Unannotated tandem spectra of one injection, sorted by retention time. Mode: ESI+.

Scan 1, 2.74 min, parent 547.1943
vs (above 50% of base peak):
337.103
s (15-50%):
233.077
m (4-15%):
338.114

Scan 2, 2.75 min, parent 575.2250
vs (above 50% of base peak):
337.106 / 365.131
s (15-50%):
261.107 / 338.106 / 366.136
m (4-15%):
137.096 / 167.068 / 177.096 / 233.000 / 233.070 / 233.095 / 249.052 / 261.077 / 262.115 / 262.133 / 265.138 / 282.925 / 338.061 / 356.212 / 365.049 / 366.089 / 367.144 / 416.037

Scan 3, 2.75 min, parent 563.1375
vs (above 50% of base peak):
337.104 / 563.133
s (15-50%):
99.109 / 161.047 / 247.093 / 249.106 / 251.131 / 267.141 / 307.047 / 324.157 / 325.190 / 327.136 / 338.102 / 365.142 / 366.097 / 385.138 / 499.161
m (4-15%):
147.047 / 181.050 / 239.068 / 253.136 / 260.196 / 273.114 / 275.174 / 293.129 / 302.118 / 311.101 / 325.154 / 329.082 / 339.079 / 353.101 / 365.084 / 390.103 / 500.699 / 524.226 / 561.291

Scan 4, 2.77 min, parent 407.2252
vs (above 50% of base peak):
407.223
s (15-50%):
233.080
m (4-15%):
155.115 / 177.056 / 181.052 / 183.081 / 191.055 / 205.047 / 205.096 / 205.147 / 223.095 / 227.163 / 233.056 / 251.144 / 261.053 / 262.163 / 271.060 / 281.069 / 283.244 / 291.093 / 295.037 / 307.100 / 321.222 / 322.075 / 337.111 / 339.219 / 349.970 / 351.041 / 356.204 / 370.170 / 387.037 / 387.128 / 391.260 / 405.118 / 405.177 / 405.256

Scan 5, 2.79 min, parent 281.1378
vs (above 50% of base peak):
281.135
m (4-15%):
97.101 / 99.041 / 122.051 / 141.059 / 161.072 / 163.078 / 165.082 / 165.148 / 166.098 / 167.134 / 181.087 / 181.150 / 185.146 / 195.055 / 235.054 / 239.067 / 263.148 / 263.242 / 265.140 / 275.124
w (below 4%):
111.119 / 113.137 / 119.072 / 123.114 / 125.088 / 139.019 / 171.027 / 184.044 / 195.092 / 199.173 / 229.090 / 253.147 / 264.098 / 265.232 / 279.111

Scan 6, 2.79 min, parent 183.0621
vs (above 50% of base peak):
159.973 / 183.062
s (15-50%):
98.972 / 141.962 / 165.077 / 165.115
m (4-15%):
139.015 / 139.052 / 164.072

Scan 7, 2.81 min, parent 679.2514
vs (above 50% of base peak):
365.134
s (15-50%):
337.105 / 366.136
m (4-15%):
338.108 / 367.187

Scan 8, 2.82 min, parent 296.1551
vs (above 50% of base peak):
161.072 / 249.112 / 279.155 / 279.232
s (15-50%):
99.073 / 105.039 / 109.051 / 126.064 / 134.987 / 147.037 / 151.122 / 167.071 / 168.085 / 179.143 / 182.074 / 185.105 / 196.066 / 197.057 / 209.101 / 211.078 / 216.059 / 225.057 / 227.089 / 238.087 / 253.132 / 255.216 / 259.203 / 259.216 / 260.135 / 261.057 / 273.110 / 277.133 / 278.190 / 279.052 / 283.046 / 294.150

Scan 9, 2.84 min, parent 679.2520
vs (above 50% of base peak):
365.136
s (15-50%):
337.107 / 366.134
m (4-15%):
338.112 / 365.071 / 367.153

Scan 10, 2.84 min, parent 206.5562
vs (above 50% of base peak):
107.048 / 107.078 / 123.054 / 159.103 / 163.064 / 169.036 / 176.085 / 190.114 / 202.990
s (15-50%):
85.063 / 105.065 / 160.994 / 171.071 / 197.009 / 201.026
m (4-15%):
149.047

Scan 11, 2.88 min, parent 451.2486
vs (above 50% of base peak):
451.247
s (15-50%):
181.043
m (4-15%):
151.041 / 187.131 / 188.103 / 193.113 / 195.076 / 200.045 / 205.096 / 225.078 / 231.059 / 233.058 / 234.091 / 239.115 / 240.123 / 243.088 / 245.155 / 252.182 / 264.126 / 267.161 / 275.142 / 288.055 / 293.166 / 300.087 / 301.093 / 304.065 / 313.094 / 315.064 / 337.108 / 349.042 / 380.102 / 385.234 / 393.094 / 407.061 / 419.942 / 449.174

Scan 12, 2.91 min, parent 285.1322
vs (above 50% of base peak):
285.132
s (15-50%):
85.061 / 179.184 / 267.151 / 283.146
m (4-15%):
97.063 / 109.062 / 111.118 / 122.095 / 123.108 / 125.102 / 132.991 / 137.098 / 141.088 / 155.055 / 161.101 / 169.039 / 171.115 / 189.136 / 195.061 / 199.165 / 203.139 / 207.098 / 211.055 / 225.124 / 226.105 / 227.161 / 241.217 / 247.237 / 249.130 / 251.247 / 263.080 / 265.249 / 266.130 / 266.253 / 269.096

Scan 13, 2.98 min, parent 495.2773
vs (above 50% of base peak):
495.278
s (15-50%):
267.155 / 285.131
m (4-15%):
137.144 / 167.069 / 185.074 / 185.111 / 189.084 / 209.053 / 219.102 / 233.077 / 237.110 / 253.134 / 268.161 / 286.139 / 329.129 / 331.144 / 335.191 / 337.097 / 347.154
w (below 4%):
138.063 / 164.070 / 186.059 / 212.073 / 220.109 / 230.069 / 231.068 / 232.107 / 235.107 / 301.133 / 313.148 / 319.229 / 335.147 / 357.066 / 460.134 / 471.325

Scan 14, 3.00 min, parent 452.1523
vs (above 50% of base peak):
185.079
s (15-50%):
452.153
m (4-15%):
153.057 / 167.070 / 233.084 / 250.066 / 268.070

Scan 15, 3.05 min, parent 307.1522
vs (above 50% of base peak):
307.150
m (4-15%):
289.146 / 305.137
w (below 4%):
137.097 / 141.057 / 169.077 / 173.115 / 174.970 / 181.041 / 189.098 / 193.030 / 200.087 / 207.023 / 207.214 / 216.057 / 229.115 / 235.073 / 239.005 / 244.138 / 245.151 / 247.082 / 253.073 / 253.142 / 262.008 / 262.142 / 264.098 / 265.104 / 277.068 / 283.045 / 285.065 / 287.098 / 290.130 / 291.126 / 305.004 / 305.110 / 305.228

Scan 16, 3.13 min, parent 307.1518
vs (above 50% of base peak):
307.151
m (4-15%):
289.139 / 305.116 / 305.136
w (below 4%):
91.051 / 97.062 / 99.045 / 145.047 / 149.097 / 153.085 / 163.061 / 163.105 / 181.085 / 192.078 / 195.106 / 195.117 / 197.081 / 204.099 / 211.171 / 217.037 / 223.134 / 224.139 / 227.053 / 235.044 / 241.102 / 247.162 / 251.192 / 263.081 / 263.141 / 264.830 / 273.158 / 281.086 / 283.120 / 290.216 / 305.171 / 305.237

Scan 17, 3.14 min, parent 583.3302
vs (above 50% of base peak):
583.331
s (15-50%):
267.155
m (4-15%):
265.138 / 337.102 / 338.111 / 360.165 / 365.134
w (below 4%):
165.091 / 171.094 / 193.114 / 215.057 / 238.066 / 241.023 / 261.072 / 266.140 / 267.066 / 268.161 / 269.069 / 269.134 / 271.156 / 272.110 / 275.161 / 298.170 / 309.163 / 319.154 / 331.122 / 337.013 / 339.123 / 377.093 / 379.158 / 396.202 / 412.166 / 545.153 / 545.947 / 581.213 / 581.277

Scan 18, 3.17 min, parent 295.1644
vs (above 50% of base peak):
295.165
s (15-50%):
121.043 / 277.155
m (4-15%):
109.058 / 122.049 / 191.107 / 207.093 / 278.165 / 279.160 / 293.212
w (below 4%):
121.021 / 121.104 / 139.056 / 161.058 / 163.144 / 165.095 / 173.101 / 177.127 / 183.125 / 189.134 / 196.126 / 199.175 / 205.121 / 215.058 / 219.135 / 235.082 / 235.117 / 236.051 / 241.133 / 249.045 / 259.132 / 271.030 / 271.114 / 275.174 / 277.214 / 293.131

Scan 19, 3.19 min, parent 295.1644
vs (above 50% of base peak):
295.166
s (15-50%):
277.148
m (4-15%):
93.072 / 102.024 / 127.079 / 159.059 / 165.093 / 179.132 / 206.123 / 211.138 / 215.118 / 219.103 / 225.009 / 230.148 / 232.173 / 249.218 / 278.127 / 279.133 / 293.146
w (below 4%):
121.040 / 141.078 / 160.989 / 163.145 / 171.069 / 173.111 / 184.109 / 187.160 / 191.085 / 193.116 / 213.022 / 216.017 / 220.229 / 221.037 / 261.058 / 277.078 / 277.098

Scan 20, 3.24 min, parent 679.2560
vs (above 50% of base peak):
337.103 / 365.136
s (15-50%):
366.138
m (4-15%):
337.041 / 337.169 / 338.107 / 365.194 / 367.137 / 367.211

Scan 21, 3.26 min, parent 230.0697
vs (above 50% of base peak):
105.033 / 215.023 / 230.067
s (15-50%):
149.060 / 150.064 / 197.009 / 212.093
m (4-15%):
100.965 / 106.041 / 160.987 / 163.027 / 173.123 / 179.006 / 181.032 / 184.164 / 198.011 / 207.015 / 207.050 / 211.051 / 211.101 / 213.104 / 216.026 / 225.071

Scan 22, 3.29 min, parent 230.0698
vs (above 50% of base peak):
105.034 / 215.022 / 230.071
s (15-50%):
150.067 / 160.991 / 197.012 / 212.098
m (4-15%):
106.040 / 119.000 / 145.019 / 147.984 / 149.061 / 152.063 / 163.028 / 164.025 / 179.002 / 181.039 / 181.117 / 207.044 / 211.143 / 216.027 / 225.065

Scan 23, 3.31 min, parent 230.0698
vs (above 50% of base peak):
105.033
s (15-50%):
106.033 / 149.060 / 156.141 / 173.097 / 197.016 / 212.102 / 215.007 / 215.030
m (4-15%):
91.057 / 97.067 / 100.993 / 103.070 / 151.063 / 163.013 / 167.101 / 171.101 / 178.993 / 181.034 / 184.161 / 197.977 / 198.019 / 199.775 / 211.048 / 211.096 / 211.132 / 212.063 / 212.078 / 212.137 / 213.092 / 213.116 / 214.974 / 219.011 / 225.067 / 227.772

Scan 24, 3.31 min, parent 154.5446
vs (above 50% of base peak):
109.102
s (15-50%):
105.025 / 111.084
m (4-15%):
113.064 / 119.060 / 125.096 / 127.095 / 137.095

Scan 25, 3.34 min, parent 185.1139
vs (above 50% of base peak):
185.112
s (15-50%):
167.071
m (4-15%):
121.106 / 131.086 / 133.058 / 151.075 / 161.965 / 163.116 / 166.132 / 167.106 / 168.114 / 181.040 / 183.096
w (below 4%):
125.090

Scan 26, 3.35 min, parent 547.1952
vs (above 50% of base peak):
337.103
s (15-50%):
338.109
m (4-15%):
233.077

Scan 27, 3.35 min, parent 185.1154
vs (above 50% of base peak):
185.113
m (4-15%):
110.069 / 121.088 / 139.104 / 145.011 / 167.067 / 167.110
w (below 4%):
167.090 / 182.873 / 182.940

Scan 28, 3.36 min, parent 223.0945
vs (above 50% of base peak):
223.092
s (15-50%):
105.035
m (4-15%):
123.037 / 135.110 / 137.061 / 146.054 / 157.009 / 163.082 / 165.091 / 167.072 / 204.145 / 205.071 / 205.112 / 221.058
w (below 4%):
133.012 / 149.061

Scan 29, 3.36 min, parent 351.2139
vs (above 50% of base peak):
351.213
m (4-15%):
251.071 / 333.212 / 349.201
w (below 4%):
93.072 / 105.009 / 121.103 / 151.091 / 160.200 / 168.065 / 178.057 / 183.108 / 191.089 / 194.081 / 195.104 / 203.109 / 205.001 / 207.130 / 209.046 / 211.133 / 215.014 / 221.019 / 221.100 / 230.041 / 233.064 / 235.146 / 247.087 / 251.128 / 263.089 / 265.093 / 267.055 / 277.102 / 307.156 / 317.140 / 335.181 / 349.242

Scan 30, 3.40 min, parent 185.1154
vs (above 50% of base peak):
185.114
s (15-50%):
166.092
m (4-15%):
105.037 / 125.056 / 127.069 / 138.091 / 153.025 / 167.104
w (below 4%):
113.098 / 127.043 / 128.993 / 181.058

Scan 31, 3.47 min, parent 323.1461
vs (above 50% of base peak):
323.151
m (4-15%):
163.077 / 194.115 / 267.143 / 305.145 / 305.180 / 321.150 / 321.220
w (below 4%):
129.061 / 139.077 / 139.114 / 147.122 / 149.064 / 157.128 / 191.152 / 196.177 / 199.156 / 201.072 / 203.045 / 209.085 / 213.190 / 215.028 / 227.197 / 244.062 / 260.198 / 261.186 / 265.089 / 268.029 / 275.090 / 277.078 / 283.261 / 289.189 / 295.086 / 303.187 / 306.192 / 307.189

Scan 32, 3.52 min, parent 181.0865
vs (above 50% of base peak):
105.035 / 123.042 / 181.083
s (15-50%):
107.072 / 122.107 / 135.126 / 165.045
m (4-15%):
106.042 / 123.011 / 163.093 / 164.085

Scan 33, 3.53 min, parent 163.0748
vs (above 50% of base peak):
89.061 / 90.066 / 101.095 / 103.050 / 105.034 / 107.074
s (15-50%):
106.026

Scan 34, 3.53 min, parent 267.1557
vs (above 50% of base peak):
267.156
m (4-15%):
95.049 / 96.086 / 105.024 / 109.097 / 110.106 / 135.122 / 155.094 / 163.073 / 173.042 / 187.063 / 209.114 / 215.019 / 221.107 / 225.073 / 226.052 / 231.140 / 231.177 / 235.059 / 245.053 / 249.113 / 249.148 / 249.194 / 250.152 / 251.124 / 251.176 / 251.204 / 265.138
w (below 4%):
151.077 / 153.119 / 201.040 / 221.185 / 243.072 / 249.051 / 250.116 / 255.089

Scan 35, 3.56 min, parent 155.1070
vs (above 50% of base peak):
109.105 / 155.103
s (15-50%):
93.070 / 95.084 / 97.990 / 119.085 / 137.070 / 137.096
m (4-15%):
87.040 / 91.054 / 95.065 / 97.045 / 105.029 / 113.064 / 127.079 / 144.999

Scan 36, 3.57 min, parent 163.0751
vs (above 50% of base peak):
163.073
s (15-50%):
105.037
m (4-15%):
105.013 / 106.039 / 107.062 / 107.076 / 160.073

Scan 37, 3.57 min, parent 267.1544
vs (above 50% of base peak):
267.157
m (4-15%):
93.070 / 95.090 / 97.032 / 121.063 / 131.050 / 147.115 / 155.078 / 204.060 / 207.139 / 209.146 / 245.045 / 248.123 / 249.091 / 249.146 / 263.053
w (below 4%):
108.014 / 121.044 / 159.975 / 165.095 / 170.055 / 199.054 / 206.100 / 209.114 / 210.020 / 215.025 / 215.188 / 221.051 / 231.141 / 250.141 / 265.139 / 265.229

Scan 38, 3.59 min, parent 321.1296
vs (above 50% of base peak):
321.128
s (15-50%):
319.159
m (4-15%):
85.040 / 105.033 / 123.078 / 136.112 / 149.102 / 162.096 / 195.014 / 203.131 / 207.097 / 221.081 / 233.108 / 261.213 / 262.114 / 265.102 / 268.097 / 275.054 / 285.134 / 287.213 / 303.125 / 305.195 / 305.230
w (below 4%):
111.844 / 257.140 / 277.085 / 285.197 / 306.058 / 319.063

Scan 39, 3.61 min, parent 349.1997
vs (above 50% of base peak):
349.202
m (4-15%):
164.087 / 181.061 / 196.980 / 205.153 / 209.072 / 234.933 / 251.133 / 285.100 / 291.132 / 294.165 / 307.078 / 313.197 / 346.127 / 347.175 / 347.228
w (below 4%):
93.059 / 99.084 / 101.047 / 105.033 / 155.095 / 184.135 / 202.972 / 205.119 / 210.105 / 224.018 / 233.042 / 251.108 / 254.072 / 261.098 / 273.119 / 291.158 / 293.223 / 319.157 / 332.187 / 347.277

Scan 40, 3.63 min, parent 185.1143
vs (above 50% of base peak):
185.114
s (15-50%):
127.079
m (4-15%):
93.041 / 97.061 / 97.104 / 111.065 / 121.106 / 121.838 / 143.099 / 163.124 / 168.105

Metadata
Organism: Homo sapiens
MS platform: maXis
Study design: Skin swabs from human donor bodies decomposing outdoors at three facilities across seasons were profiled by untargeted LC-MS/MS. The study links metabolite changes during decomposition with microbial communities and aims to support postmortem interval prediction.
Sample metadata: method: reverse phase C18, positive ESI, maXis II; clinical group: deceased; material: skin swab; treatment: decomposition of donor body outdoors; extract: 80% methanol
Dataset: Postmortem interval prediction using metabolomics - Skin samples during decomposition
